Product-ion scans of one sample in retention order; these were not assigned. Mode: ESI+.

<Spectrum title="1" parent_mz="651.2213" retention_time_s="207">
<m_z>94.991 172.995 190.966 291.863 337.106 338.104 340.282 398.892 404.749 407.666 407.866 431.995 458.884 459.199 462.775 467.083 482.022 495.827 507.940 536.054 538.192 555.211</m_z>
<relInt>18 18 14 17 100 45 12 18 12 12 18 12 17 11 18 15 15 13 23 13 14 12</relInt>
</Spectrum>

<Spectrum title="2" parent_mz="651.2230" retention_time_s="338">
<m_z>132.076 206.987 222.929 234.107 239.930 291.065 302.917 337.105 338.107 338.131 349.815 356.798 365.129 415.784 426.270 437.191 465.018 497.949 529.300 537.075 566.868 579.001</m_z>
<relInt>15 15 13 12 14 13 12 100 15 11 13 11 15 12 11 27 12 11 13 12 11 12</relInt>
</Spectrum>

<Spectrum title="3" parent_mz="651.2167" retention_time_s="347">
<m_z>128.992 189.075 196.073 218.129 239.032 337.104 338.113 339.109 339.153 341.067 384.126 435.961 464.847 466.842 474.955 476.785 495.043 521.227 546.012 548.971 584.111 613.124</m_z>
<relInt>12 13 10 10 13 100 10 19 9 10 11 14 12 11 10 10 12 9 10 11 11 12</relInt>
</Spectrum>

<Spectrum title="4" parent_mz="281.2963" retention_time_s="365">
<m_z>63.063 76.927 84.073 95.090 97.079 98.087 102.979 110.978 139.130 149.027 153.133 167.152 178.228 180.088 181.172 182.178 195.186 196.185 204.089 223.226 252.250 281.296</m_z>
<relInt>10 8 14 7 31 9 11 10 8 10 8 9 9 9 21 11 8 9 9 11 10 100</relInt>
</Spectrum>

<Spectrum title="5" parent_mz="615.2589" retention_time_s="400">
<m_z>135.000 173.154 194.014 245.078 266.956 269.035 275.869 283.147 301.142 335.126 337.106 337.158 338.112 338.159 339.116 357.141 371.165 407.124 459.241 467.195 502.975 582.249</m_z>
<relInt>5 5 5 5 7 6 7 4 7 11 100 6 20 6 6 6 7 4 4 5 4 4</relInt>
</Spectrum>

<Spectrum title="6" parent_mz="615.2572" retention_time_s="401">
<m_z>227.197 257.116 265.963 277.096 301.146 314.041 335.128 335.831 336.877 337.105 337.160 338.109 339.110 339.179 340.227 355.164 371.160 372.163 429.071 502.048 510.757 551.247</m_z>
<relInt>5 8 6 7 10 5 7 5 5 100 7 28 5 6 6 7 5 6 7 5 5 5</relInt>
</Spectrum>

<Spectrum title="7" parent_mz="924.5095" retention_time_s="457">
<m_z>235.975 264.971 302.862 319.712 337.103 344.976 347.988 362.990 378.046 397.966 406.029 407.063 462.993 505.263 508.150 512.852 558.433 649.683 851.630 922.009 922.132 923.008</m_z>
<relInt>6 6 6 6 6 12 6 7 6 8 28 8 6 6 9 7 6 7 7 100 9 36</relInt>
</Spectrum>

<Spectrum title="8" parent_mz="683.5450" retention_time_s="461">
<m_z>157.085 180.115 190.014 199.992 218.876 231.006 262.992 269.244 272.118 319.261 329.013 337.103 353.268 353.891 354.267 367.107 385.117 408.010 410.173 434.083 439.076 504.710</m_z>
<relInt>6 6 7 9 6 6 7 6 7 8 8 15 100 7 52 7 8 8 6 7 8 8</relInt>
</Spectrum>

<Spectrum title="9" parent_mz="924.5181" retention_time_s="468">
<m_z>135.000 168.037 172.062 190.011 215.061 227.017 231.090 243.940 253.087 255.862 265.007 337.132 344.979 345.967 362.982 406.021 464.770 519.477 521.005 922.010 922.096 923.013</m_z>
<relInt>7 6 6 6 8 6 7 6 7 6 6 7 7 8 8 10 6 6 7 100 8 29</relInt>
</Spectrum>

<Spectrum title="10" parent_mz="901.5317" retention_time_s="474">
<m_z>109.106 169.038 209.035 308.880 313.161 322.998 329.230 366.039 367.035 403.279 426.271 500.477 518.494 519.495 520.508 521.507 549.046 684.859 705.065 707.273 831.512 868.555</m_z>
<relInt>15 14 10 11 10 13 11 11 10 15 11 22 100 37 14 11 11 11 11 11 11 11</relInt>
</Spectrum>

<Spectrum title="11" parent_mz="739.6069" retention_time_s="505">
<m_z>80.950 202.853 211.094 260.817 261.141 265.136 271.116 304.886 306.203 337.110 337.661 365.099 367.789 381.299 382.299 385.234 469.147 513.784 535.239 580.758 730.450 737.505</m_z>
<relInt>16 10 12 12 12 13 14 9 11 10 16 12 11 100 25 11 11 11 10 10 10 15</relInt>
</Spectrum>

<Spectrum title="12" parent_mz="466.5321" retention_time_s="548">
<m_z>107.973 120.995 140.115 151.006 151.152 166.884 175.113 182.900 183.964 214.251 215.977 232.083 239.152 242.286 270.315 270.995 322.080 324.235 332.846 377.200 461.263 464.526</m_z>
<relInt>45 55 53 44 43 69 73 59 65 54 62 46 60 100 52 46 54 62 57 57 49 55</relInt>
</Spectrum>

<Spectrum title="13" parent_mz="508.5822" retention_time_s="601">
<m_z>148.011 151.018 157.087 173.136 178.005 184.891 191.015 195.014 246.103 257.792 260.105 282.278 305.174 349.209 363.794 365.122 373.169 375.958 383.468 386.190 452.180 508.578</m_z>
<relInt>16 14 15 14 13 35 18 14 14 17 15 22 15 14 14 15 16 14 14 16 14 100</relInt>
</Spectrum>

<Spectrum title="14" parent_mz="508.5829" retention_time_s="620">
<m_z>80.954 133.993 135.004 158.959 160.909 162.996 165.115 184.891 195.100 219.061 231.995 240.208 256.301 277.148 311.278 317.215 364.158 386.202 402.907 469.385 505.331 508.580</m_z>
<relInt>12 12 14 14 13 15 16 27 12 13 13 12 16 14 14 12 14 17 12 16 13 100</relInt>
</Spectrum>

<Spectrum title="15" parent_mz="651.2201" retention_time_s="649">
<m_z>50.912 87.045 107.967 123.151 124.093 163.037 183.061 184.884 188.010 226.950 232.912 248.083 311.302 320.864 332.150 337.104 339.105 365.110 399.943 504.155 513.373 647.434</m_z>
<relInt>12 12 13 13 14 12 14 12 14 12 14 12 12 15 14 100 17 14 14 12 16 14</relInt>
</Spectrum>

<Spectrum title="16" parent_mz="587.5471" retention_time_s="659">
<m_z>134.018 145.073 147.014 161.960 176.064 220.954 231.093 239.127 255.229 260.813 261.932 289.216 323.104 324.109 325.101 329.193 337.026 337.102 433.139 541.270 545.269 587.551</m_z>
<relInt>11 14 11 12 12 14 13 13 14 12 12 12 10 11 10 11 10 14 10 16 11 100</relInt>
</Spectrum>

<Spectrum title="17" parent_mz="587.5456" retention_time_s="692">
<m_z>103.012 123.047 130.159 130.970 149.138 151.015 165.002 184.981 189.061 191.007 249.149 257.958 275.126 285.832 357.140 376.972 406.830 441.314 457.314 497.434 585.552 587.545</m_z>
<relInt>11 11 11 11 14 12 11 11 11 11 12 11 12 11 12 14 11 11 13 11 12 100</relInt>
</Spectrum>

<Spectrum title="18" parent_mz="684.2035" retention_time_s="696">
<m_z>149.049 216.929 221.089 223.068 225.043 239.097 268.977 285.013 286.010 299.063 300.061 341.061 355.072 359.030 360.031 361.029 429.086 430.097 431.091 445.304 496.269 551.331</m_z>
<relInt>38 42 32 24 25 85 18 24 22 33 23 20 70 100 31 29 79 43 27 20 21 21</relInt>
</Spectrum>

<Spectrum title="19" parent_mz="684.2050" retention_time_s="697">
<m_z>208.036 225.041 226.065 226.952 227.047 239.095 240.092 240.855 268.979 285.013 299.065 301.058 355.072 355.133 356.069 359.031 360.032 429.086 430.092 431.099 440.256 549.139</m_z>
<relInt>17 48 15 27 20 54 23 14 16 35 23 19 55 18 25 100 46 50 16 17 14 14</relInt>
</Spectrum>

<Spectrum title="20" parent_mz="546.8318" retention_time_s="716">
<m_z>96.933 111.008 153.104 157.090 158.968 206.898 216.924 218.924 223.893 223.955 226.956 254.824 258.937 270.972 288.950 293.956 312.043 315.152 321.137 337.109 343.134 423.436</m_z>
<relInt>31 28 28 26 32 31 49 47 26 26 100 31 31 29 28 27 32 32 27 48 31 38</relInt>
</Spectrum>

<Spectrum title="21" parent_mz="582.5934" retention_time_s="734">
<m_z>80.952 90.985 107.969 147.012 158.962 163.001 182.900 218.921 231.983 233.021 254.246 271.273 281.293 282.282 283.283 299.306 303.219 409.252 537.530 538.592 579.493 580.492</m_z>
<relInt>10 9 9 9 9 13 9 14 10 10 9 9 13 100 17 32 11 10 10 9 14 13</relInt>
</Spectrum>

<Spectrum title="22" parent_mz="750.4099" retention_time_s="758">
<m_z>108.080 122.073 133.086 147.019 193.085 216.923 242.924 283.268 291.877 298.970 311.015 314.898 344.867 395.956 408.778 510.566 709.212 709.385 710.386 711.382 712.383 747.576</m_z>
<relInt>11 10 10 10 9 17 9 10 9 10 10 12 18 9 11 13 13 100 64 44 17 12</relInt>
</Spectrum>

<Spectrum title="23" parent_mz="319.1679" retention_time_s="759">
<m_z>91.054 125.120 152.093 160.121 177.071 184.139 195.092 197.083 212.136 213.057 213.115 214.119 219.100 220.096 236.103 237.121 238.122 250.112 251.097 263.121 278.144 319.169</m_z>
<relInt>12 13 10 14 10 12 15 12 12 15 31 15 13 10 10 11 21 12 16 12 11 100</relInt>
</Spectrum>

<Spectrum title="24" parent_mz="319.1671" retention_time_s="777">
<m_z>121.095 152.107 155.060 157.074 188.106 212.103 213.113 214.117 234.152 237.118 238.108 259.160 261.070 262.109 278.138 279.142 280.171 287.111 287.151 296.054 303.132 319.167</m_z>
<relInt>13 10 7 11 8 10 26 14 7 24 11 15 8 12 26 10 9 13 10 12 12 100</relInt>
</Spectrum>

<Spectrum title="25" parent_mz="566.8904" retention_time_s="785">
<m_z>128.956 133.090 158.967 160.965 162.056 165.023 176.067 202.109 216.919 226.954 238.857 245.047 247.115 252.967 282.282 283.271 292.961 296.103 317.212 321.254 327.339 337.118</m_z>
<relInt>10 12 28 10 9 9 10 11 10 100 10 12 10 10 11 10 11 9 10 12 10 11</relInt>
</Spectrum>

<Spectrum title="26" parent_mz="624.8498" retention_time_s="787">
<m_z>90.976 107.975 148.932 158.965 175.798 216.921 216.973 226.954 230.149 232.895 234.892 242.930 251.124 265.114 278.122 287.152 306.019 342.872 352.904 420.888 422.884 512.380</m_z>
<relInt>22 16 12 52 14 36 13 100 13 13 12 12 13 13 13 13 14 13 17 13 15 13</relInt>
</Spectrum>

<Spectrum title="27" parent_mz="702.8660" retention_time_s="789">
<m_z>90.977 158.967 188.003 206.899 216.924 226.952 227.959 232.901 268.846 302.216 304.286 306.896 308.978 337.099 338.162 362.928 378.909 417.144 430.909 446.186 586.738 592.816</m_z>
<relInt>15 12 16 14 17 100 14 14 13 14 16 14 12 12 14 19 12 13 21 13 15 15</relInt>
</Spectrum>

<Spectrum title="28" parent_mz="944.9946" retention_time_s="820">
<m_z>153.074 215.122 259.128 383.702 533.135 638.911 691.669 705.112 723.627 734.253 769.494 771.779 772.375 774.781 776.652 795.769 796.667 802.709 803.611 817.771 822.548 944.982</m_z>
<relInt>38 50 69 39 36 37 50 37 40 44 38 37 42 54 50 42 52 44 41 38 44 100</relInt>
</Spectrum>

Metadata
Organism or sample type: Porites
Instrument: maXis
Study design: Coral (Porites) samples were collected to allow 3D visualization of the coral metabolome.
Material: coral tissue
Title: 3D Coral Metabolomics
Accession: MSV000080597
